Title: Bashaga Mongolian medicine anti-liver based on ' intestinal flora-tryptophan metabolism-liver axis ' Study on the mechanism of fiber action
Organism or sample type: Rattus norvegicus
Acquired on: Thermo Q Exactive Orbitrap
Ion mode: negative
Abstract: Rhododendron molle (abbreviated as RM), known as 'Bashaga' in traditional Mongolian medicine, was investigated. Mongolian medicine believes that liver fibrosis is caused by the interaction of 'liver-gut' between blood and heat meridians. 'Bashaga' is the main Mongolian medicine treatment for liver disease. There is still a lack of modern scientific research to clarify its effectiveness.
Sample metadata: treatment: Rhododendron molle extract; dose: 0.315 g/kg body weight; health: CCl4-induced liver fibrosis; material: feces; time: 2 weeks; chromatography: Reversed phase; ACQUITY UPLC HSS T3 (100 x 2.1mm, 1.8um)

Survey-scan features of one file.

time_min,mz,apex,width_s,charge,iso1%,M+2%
3.70,341.1601,1.7e5,41,-,-,-
3.70,463.1636,1.6e5,23,-,-,-
3.70,461.1478,1.5e5,28,-,-,-
3.70,435.1299,1.4e5,15,-,-,-
3.70,315.0901,1.4e5,17,-,-,-
3.70,213.1126,1.4e5,32,-,-,-
3.70,469.1174,1.4e5,21,-,-,-
3.70,543.1871,1.3e5,8,-,-,-
3.73,268.0644,4.3e5,8,-,-,-
3.73,429.1582,4.3e5,28,-,-,-
3.73,357.1918,3.9e5,34,-,-,-
3.73,171.1016,3.9e5,13,-,-,-
3.73,335.1168,3.8e5,32,-,-,-
3.73,283.0856,3.8e5,19,-,-,-
3.73,347.2074,3.4e5,19,-,-,-
3.73,429.1946,3.1e5,17,-,-,-
3.73,499.1997,3.0e5,23,-,-,-
3.73,379.1427,2.7e5,34,-,-,-
3.73,507.1870,2.3e5,13,-,-,-
3.73,281.1027,2.2e5,30,-,-,-
3.73,439.2363,2.1e5,17,-,-,-
3.73,445.1532,2.1e5,32,-,-,-
3.73,437.3016,1.8e5,13,-,-,-
3.73,471.1690,1.7e5,36,-,-,-
3.73,417.2130,1.7e5,34,-,-,-
3.73,573.2730,1.5e5,45,-,-,-
3.73,555.1865,1.4e5,8,-,-,-
3.77,229.1076,5.7e5,21,-,-,-
3.77,351.1810,4.7e5,10,-,-,-
3.77,381.1588,4.1e5,21,-,-,-
3.77,255.1235,3.4e5,21,-,-,-
3.77,503.2317,3.1e5,17,-,-,-
3.77,589.3027,2.9e5,11,-,-,-
3.77,571.2549,2.8e5,21,-,-,-
3.77,468.2962,2.7e5,8,-,-,-
3.77,599.1766,2.6e5,13,-,-,-
3.77,465.1792,2.5e5,34,-,-,-
3.77,401.1637,2.3e5,19,-,-,-
3.77,617.2988,2.2e5,38,-,-,-
3.77,467.1950,2.2e5,25,-,-,-
3.77,445.1892,2.1e5,17,-,-,-
3.77,301.1100,1.9e5,38,-,-,-
3.77,221.0847,1.8e5,19,-,-,-
3.77,304.6142,1.6e5,17,-,-,-
3.77,541.3012,1.5e5,23,-,-,-
3.77,417.1581,1.5e5,19,-,-,-
3.77,417.2491,1.3e5,17,-,-,-
3.77,496.2397,1.3e5,8,-,-,-
3.77,415.1422,1.3e5,17,-,-,-
3.77,371.1707,1.2e5,27,-,-,-
3.80,219.0691,5.3e5,8,-,-,-
3.80,315.1811,4.9e5,38,-,-,-
3.80,383.2074,4.8e5,34,-,-,-
3.80,193.0497,4.7e5,8,-,-,-
3.80,311.1498,4.4e5,30,-,-,-
3.80,241.1440,4.2e5,15,-,-,-
3.80,439.2694,3.8e5,34,-,-,-
3.80,437.2539,3.7e5,32,-,-,-
3.80,333.1374,3.6e5,21,-,-,-
3.80,185.0810,3.6e5,15,-,-,-
3.80,299.0956,3.5e5,11,-,-,-
3.80,261.0800,3.3e5,13,-,-,-
3.80,447.1687,3.1e5,32,-,-,-
3.80,327.1811,3.0e5,28,-,-,-
3.80,513.3071,3.0e5,25,-,-,-
3.80,541.2076,3.0e5,10,-,-,-
3.80,597.1606,2.9e5,11,-,-,-
3.80,227.0919,2.7e5,21,-,-,-
3.80,239.1284,2.4e5,17,-,-,-
3.80,603.3206,2.4e5,36,-,-,-
3.80,239.0917,2.3e5,21,-,-,-
3.80,153.0910,2.1e5,8,-,-,-
3.80,475.2358,1.9e5,17,-,-,-
3.80,430.2807,1.9e5,8,-,-,-
3.80,555.3171,1.9e5,43,-,-,-
3.80,561.2729,1.8e5,49,-,-,-
3.80,515.2315,1.8e5,32,-,-,-
3.80,185.1174,1.7e5,21,-,-,-
3.80,371.2071,1.6e5,49,-,-,-
3.80,452.2499,1.6e5,36,-,-,-
3.80,419.1842,1.4e5,15,-,-,-
3.80,433.2439,1.3e5,19,-,-,-
3.80,589.2670,1.2e5,19,-,-,-
3.84,127.0752,5.6e5,8,-,-,-
3.84,165.0546,5.2e5,11,-,-,-
3.84,289.1116,5.0e5,11,-,-,-
3.84,297.1704,4.6e5,34,-,-,-
3.84,351.1117,4.5e5,15,-,-,-
3.84,551.3224,4.1e5,17,-,-,-
3.84,361.0949,3.7e5,57,-,-,-
3.84,574.3043,3.2e5,13,-,-,-
3.84,451.2003,2.6e5,43,-,-,-
3.84,282.0852,2.4e5,23,-,-,-
3.84,345.1917,2.3e5,21,-,-,-
3.84,325.1307,2.1e5,25,-,-,-
3.84,493.2794,1.9e5,36,-,-,-
3.84,473.2209,1.8e5,25,-,-,-
3.84,453.2156,1.6e5,32,-,-,-
3.84,228.0744,1.6e5,34,-,-,-
3.84,427.1426,1.3e5,34,-,-,-
3.87,411.2386,5.5e5,17,1,25,-
3.87,489.0490,5.0e5,11,-,-,-
3.87,631.2391,4.7e5,13,-,-,-
3.87,501.2161,4.7e5,21,1,29,-
3.87,483.2056,4.4e5,32,-,-,-
3.87,267.1600,4.0e5,21,-,-,-
3.87,317.1505,3.5e5,11,-,-,-
3.87,337.1324,3.5e5,21,-,-,-
3.87,541.3383,3.2e5,28,-,-,-
3.87,425.1852,3.2e5,23,-,-,-
3.87,527.2678,3.2e5,51,-,-,-
3.87,391.1040,3.1e5,15,-,-,-
3.87,267.1236,2.8e5,21,-,-,-
3.87,433.1505,2.8e5,11,-,-,-
3.87,557.2415,2.5e5,23,-,-,-
3.87,353.1606,2.1e5,34,-,-,-
3.87,386.0964,1.8e5,15,-,-,-
3.87,371.1163,1.8e5,19,-,-,-
3.87,553.3016,1.7e5,21,-,-,-
3.87,392.1435,1.6e5,17,-,-,-
3.91,881.3963,5.4e5,8,-,-,-
3.91,385.2230,5.3e5,47,-,-,-
3.91,299.1862,5.3e5,28,-,-,-
3.91,645.2541,5.2e5,11,-,-,-
3.91,495.2958,5.1e5,34,1,32,-
3.91,337.1656,4.8e5,15,-,-,-
3.91,525.3067,4.8e5,36,1,44,-
3.91,401.2179,4.3e5,47,1,31,-
3.91,493.2994,4.1e5,9,-,-,-
3.91,500.2970,4.1e5,17,-,-,-
3.91,413.1635,3.1e5,49,-,-,-
3.91,259.1813,3.1e5,21,-,-,-
3.91,371.0794,3.1e5,8,-,-,-
3.91,265.1443,3.1e5,21,-,-,-
3.91,417.1950,2.8e5,45,-,-,-
3.91,559.2577,2.8e5,34,-,-,-
3.91,343.1761,2.7e5,28,-,-,-
3.91,473.1846,2.7e5,32,-,-,-
3.91,545.2786,2.7e5,36,-,-,-
3.91,437.2206,2.6e5,28,-,-,-
3.91,420.2142,2.5e5,21,-,-,-
3.91,387.1846,2.5e5,9,-,-,-
3.91,567.3530,2.3e5,30,-,-,-
3.91,457.1899,2.3e5,43,-,-,-
3.91,279.0906,2.2e5,13,-,-,-
3.91,431.1351,2.2e5,23,-,-,-
3.91,587.2502,1.9e5,13,-,-,-
3.91,599.2886,1.9e5,38,-,-,-
3.91,373.1308,1.9e5,30,-,-,-
3.91,575.2879,1.7e5,19,-,-,-
3.91,587.2888,1.7e5,43,-,-,-
3.91,525.2521,1.6e5,56,-,-,-
3.91,408.2239,1.5e5,15,-,-,-
3.91,497.1838,1.5e5,15,-,-,-
3.91,353.1967,1.4e5,51,-,-,-
3.91,483.2600,1.3e5,19,-,-,-
3.91,421.1876,1.2e5,17,-,-,-
3.91,397.1866,1.1e5,28,-,-,-
3.94,651.2913,4.8e5,11,-,-,-
3.94,629.2233,4.3e5,13,-,-,-
3.94,515.3129,4.0e5,15,1,33,-
3.94,409.2227,3.9e5,36,-,-,-
3.94,195.1018,3.6e5,9,-,-,-
3.94,395.2077,2.7e5,23,-,-,-
3.94,483.2367,2.6e5,11,-,-,-
3.94,378.1190,2.6e5,15,-,-,-
3.94,499.3277,2.5e5,36,-,-,-
3.94,523.2911,2.4e5,32,-,-,-
3.94,369.1918,2.3e5,30,-,-,-
3.94,413.2545,2.1e5,34,-,-,-
3.94,557.2781,1.9e5,37,-,-,-
3.94,555.2625,1.7e5,47,-,-,-
3.94,321.1374,1.7e5,19,-,-,-
3.94,565.3378,1.3e5,34,-,-,-
3.94,475.2003,1.3e5,34,-,-,-
3.94,539.1921,1.2e5,11,-,-,-
3.98,615.2443,5.4e5,15,1,44,-
3.98,447.1298,5.3e5,11,-,-,-
3.98,687.2694,4.6e5,13,1,44,-
3.98,637.2763,4.4e5,15,-,-,-
3.98,279.1235,4.2e5,15,-,-,-
3.98,885.4282,3.1e5,9,-,-,-
3.98,445.2260,2.8e5,11,-,-,-
3.98,373.1866,2.7e5,28,-,-,-
3.98,601.3047,2.2e5,38,-,-,-
3.98,465.2487,1.9e5,34,-,-,-
3.98,331.1552,1.5e5,11,-,-,-
3.98,434.1928,1.5e5,25,-,-,-
4.01,569.2028,4.6e5,13,-,-,-
4.01,430.2267,4.6e5,17,-,-,-
4.01,439.2826,4.0e5,9,-,-,-
4.01,424.1611,3.7e5,9,1,30,-
4.01,605.2980,3.0e5,15,-,-,-
4.01,470.2297,2.9e5,15,-,-,-
4.01,301.1443,2.6e5,9,-,-,-
4.01,537.3073,2.5e5,51,-,-,-
4.01,431.2290,2.3e5,28,-,-,-
4.01,455.1739,1.8e5,41,-,-,-
4.01,365.1630,1.7e5,64,-,-,-
4.01,432.1771,1.7e5,47,-,-,-
4.01,353.1093,1.7e5,11,-,-,-
4.01,401.2001,1.6e5,17,-,-,-
4.01,517.2809,1.3e5,48,-,-,-
4.01,569.3333,1.3e5,17,-,-,-
4.01,411.1478,1.2e5,19,-,-,-
4.05,375.2648,5.6e5,9,-,-,-
4.05,509.3116,5.4e5,47,1,41,-
4.05,550.2226,5.2e5,9,-,-,-
4.05,155.1066,5.0e5,13,-,-,-
4.05,537.3431,5.0e5,26,1,34,-
4.05,539.3225,4.9e5,34,1,30,-
4.05,385.1325,3.7e5,11,-,-,-
4.05,343.1194,3.6e5,17,-,-,-
4.05,541.2460,3.5e5,28,-,-,-
4.05,456.2711,3.3e5,9,-,-,-
4.05,627.2078,3.1e5,9,-,-,-
4.05,525.3431,3.1e5,54,1,36,-
4.05,376.1033,2.9e5,11,-,-,-
4.05,569.2779,2.5e5,32,-,-,-
4.05,443.3124,2.4e5,11,-,-,-
4.05,661.2500,2.2e5,9,-,-,-
4.05,549.3065,1.9e5,34,-,-,-
4.05,385.1691,1.9e5,15,-,-,-
4.05,505.2810,1.8e5,43,-,-,-
4.05,531.2968,1.6e5,58,-,-,-
4.05,553.3740,1.4e5,30,-,-,-
4.05,429.2496,1.4e5,34,-,-,-
4.08,375.2752,5.8e5,22,1,32,-
4.08,301.2017,4.8e5,13,-,-,-
4.08,353.2332,4.6e5,13,-,-,-
4.08,363.2387,2.9e5,13,-,-,-
4.08,393.2642,2.0e5,19,-,-,-
4.08,506.3203,2.0e5,13,-,-,-
4.08,329.1968,1.8e5,45,-,-,-
4.08,524.3304,1.6e5,47,-,-,-
4.08,327.0903,1.4e5,9,-,-,-
4.08,387.2026,1.3e5,17,-,-,-
4.08,841.3262,1.3e5,13,-,-,-
4.08,542.2960,1.1e5,37,-,-,-
4.12,379.2489,5.0e5,26,-,-,-
4.12,351.2175,3.8e5,47,-,-,-
4.12,309.1341,3.6e5,17,-,-,-
4.12,183.1017,3.3e5,9,-,-,-
4.12,409.2594,3.1e5,28,-,-,-
4.12,459.2416,2.9e5,11,-,-,-
4.12,635.2596,2.7e5,15,-,-,-
4.12,558.3098,2.3e5,15,-,-,-
4.12,597.1976,2.2e5,22,-,-,-
4.12,255.1598,1.5e5,26,-,-,-
4.12,777.2390,1.4e5,11,-,-,-
4.12,447.2749,1.4e5,39,-,-,-
4.12,671.2749,1.3e5,11,-,-,-
4.12,569.3691,1.1e5,52,-,-,-
4.16,139.1116,5.5e5,9,-,-,-
4.16,283.0610,4.7e5,9,-,-,-
4.16,521.3118,4.3e5,49,1,35,-
4.16,369.2280,4.3e5,62,-,-,-
4.16,199.1332,3.4e5,9,-,-,-
4.16,507.2962,3.3e5,62,-,-,-
4.16,455.1377,2.4e5,7,-,-,-
4.16,411.2039,2.4e5,38,-,-,-
4.16,877.3660,2.4e5,19,-,-,-
4.16,440.2751,2.4e5,9,-,-,-
4.16,401.2539,2.3e5,17,-,-,-
4.16,407.2440,2.2e5,15,-,-,-
4.16,269.1757,2.1e5,19,-,-,-
4.16,245.0850,2.0e5,13,-,-,-
4.16,467.2109,1.9e5,45,-,-,-
4.16,811.3147,1.9e5,13,-,-,-
4.16,597.2733,1.8e5,15,-,-,-
4.16,601.2669,1.7e5,15,-,-,-
4.16,355.2125,1.5e5,41,-,-,-
4.16,325.1655,1.5e5,41,-,-,-
4.16,535.2915,1.5e5,19,-,-,-
4.16,438.2705,1.1e5,11,-,-,-
4.16,443.1741,1.1e5,15,-,-,-
4.16,423.2399,1.1e5,52,-,-,-
4.19,419.1716,5.1e5,11,-,-,-
4.19,393.2280,3.6e5,49,-,-,-
4.19,295.1548,2.6e5,15,-,-,-
4.19,585.3093,2.0e5,58,-,-,-
4.19,316.1347,1.8e5,24,-,-,-
4.19,481.1901,1.5e5,30,-,-,-
4.19,539.2301,1.5e5,24,-,-,-
4.19,497.2210,1.2e5,15,-,-,-
4.23,543.2632,4.8e5,13,-,-,-
4.23,213.1126,4.1e5,13,-,-,-
4.23,643.2389,2.9e5,13,-,-,-
4.23,303.1713,2.0e5,9,-,-,-
4.23,401.1238,1.9e5,9,-,-,-
4.23,419.3124,1.7e5,15,-,-,-
4.23,539.3586,1.7e5,65,-,-,-
4.26,491.2631,3.8e5,11,-,-,-
4.26,831.5616,3.4e5,17,1,53,-
4.26,676.2238,3.2e5,9,-,-,-
4.26,399.1844,3.0e5,11,-,-,-
4.26,459.2524,2.9e5,9,-,-,-
4.26,267.0908,2.7e5,6,-,-,-
4.26,247.1006,2.2e5,11,-,-,-
4.26,466.2659,2.1e5,9,-,-,-
4.26,565.2473,2.1e5,15,-,-,-
4.26,471.2409,1.8e5,11,-,-,-
4.26,445.3281,1.7e5,9,-,-,-
4.26,587.3246,1.6e5,67,-,-,-
4.26,809.3003,1.5e5,13,-,-,-
4.26,395.2075,1.5e5,19,-,-,-
4.26,556.3131,1.2e5,30,-,-,-
4.26,483.3330,1.1e5,30,-,-,-
4.26,523.1984,1.0e5,9,-,-,-
4.26,509.2570,1.0e5,24,-,-,-
4.26,543.2988,9.9e4,30,-,-,-
4.26,287.0957,9.7e4,13,-,-,-
4.26,586.3593,9.4e4,32,-,-,-
4.26,416.1823,8.7e4,35,-,-,-
4.26,335.1864,8.4e4,37,-,-,-
4.30,435.2746,5.4e5,11,1,22,-
4.30,646.2137,5.3e5,9,1,32,-
4.30,491.3014,4.9e5,43,1,41,-
4.30,599.2497,4.6e5,13,1,45,-
4.30,433.2591,4.3e5,17,1,27,-
4.30,449.2541,4.1e5,24,1,24,-
4.30,379.1766,3.0e5,19,-,-,-
4.30,471.1326,2.7e5,9,-,-,-
4.30,481.2804,2.4e5,15,-,-,-
4.30,408.2238,2.3e5,9,-,-,-
4.30,417.2490,2.0e5,9,-,-,-
4.30,795.3227,1.5e5,11,-,-,-
4.30,421.2259,1.4e5,13,-,-,-
4.30,451.2348,1.3e5,13,-,-,-
4.30,397.2229,1.3e5,71,-,-,-
4.30,399.1479,1.3e5,11,-,-,-
4.30,571.2934,1.3e5,30,-,-,-
4.30,373.2230,1.2e5,26,-,-,-
4.30,415.2338,1.2e5,35,-,-,-
4.30,513.2883,1.1e5,50,-,-,-
4.30,436.2551,1.1e5,26,-,-,-
4.34,535.3274,5.4e5,24,1,31,-
4.34,493.3169,5.2e5,60,1,34,-
4.34,477.2856,4.7e5,37,1,27,-
4.34,551.3584,2.9e5,24,-,-,-
4.34,401.2331,2.6e5,22,-,-,-
4.34,467.2313,2.4e5,9,-,-,-
4.34,449.2906,1.9e5,61,-,-,-
4.34,449.2001,1.4e5,9,-,-,-
4.34,625.1920,1.1e5,9,-,-,-
4.34,328.2211,1.0e5,19,-,-,-
4.34,585.2730,8.9e4,43,-,-,-
4.37,523.3272,5.3e5,49,-,-,-
4.37,501.2849,4.1e5,13,1,34,-
4.37,473.3267,3.7e5,11,-,-,-
4.37,425.3020,3.3e5,11,-,-,-
4.37,403.2157,3.0e5,9,-,-,-
4.37,637.3237,2.5e5,9,-,-,-
4.37,749.2805,2.4e5,9,-,-,-
4.37,347.1510,2.2e5,22,-,-,-
4.37,259.1549,1.0e5,13,-,-,-
4.37,526.3020,9.6e4,15,-,-,-
4.41,419.2436,5.5e5,45,-,-,-
4.41,429.3329,4.3e5,11,-,-,-
4.41,553.3384,4.0e5,26,1,48,-
4.41,537.1763,3.3e5,17,-,-,-
4.41,361.2858,2.7e5,9,-,-,-
4.41,468.2593,1.7e5,19,-,-,-
4.41,311.1863,1.3e5,45,-,-,-
4.41,595.1820,1.3e5,9,-,-,-
4.41,573.3098,1.2e5,37,-,-,-
4.41,837.2965,1.1e5,9,-,-,-
4.41,117.9273,1.0e5,54,-,-,-
4.41,469.2261,9.9e4,48,-,-,-
4.41,453.2509,9.7e4,39,-,-,-
4.45,517.0982,5.4e5,9,-,-,-
4.45,492.2572,5.3e5,9,1,39,-
4.45,341.1966,4.8e5,60,-,-,-
4.45,507.2045,3.7e5,15,-,-,-
4.45,813.5507,3.0e5,9,1,59,-
4.45,445.2535,2.6e5,13,-,-,-
4.45,550.1874,2.2e5,9,1,56,-
4.45,837.5485,2.2e5,11,-,-,-
4.45,395.2436,2.1e5,73,-,-,-
4.45,519.2962,1.9e5,67,-,-,-
4.45,499.3065,1.5e5,9,-,-,-
4.45,527.3580,1.0e5,54,-,-,-
4.45,354.2365,9.7e4,17,-,-,-
4.45,545.3148,8.5e4,17,-,-,-
4.48,533.3115,5.6e5,11,1,34,-
4.48,364.1621,4.5e5,9,-,-,-
4.48,583.2943,3.1e5,35,-,-,-
4.48,471.2752,2.5e5,11,-,-,-
4.48,355.2489,2.2e5,13,-,-,-
4.48,751.2314,1.9e5,24,1,34,-
4.48,333.1374,1.7e5,9,-,-,-
4.48,321.1708,1.6e5,43,-,-,-
4.48,605.2975,1.4e5,13,-,-,-
4.48,523.3632,1.1e5,50,-,-,-
4.48,455.2653,9.0e4,39,-,-,-
4.48,499.2703,8.6e4,15,-,-,-
4.48,566.2946,8.1e4,17,-,-,-
4.48,181.1223,8.1e4,13,-,-,-
4.48,557.3138,7.7e4,19,-,-,-
4.52,505.3172,5.4e5,78,1,29,-
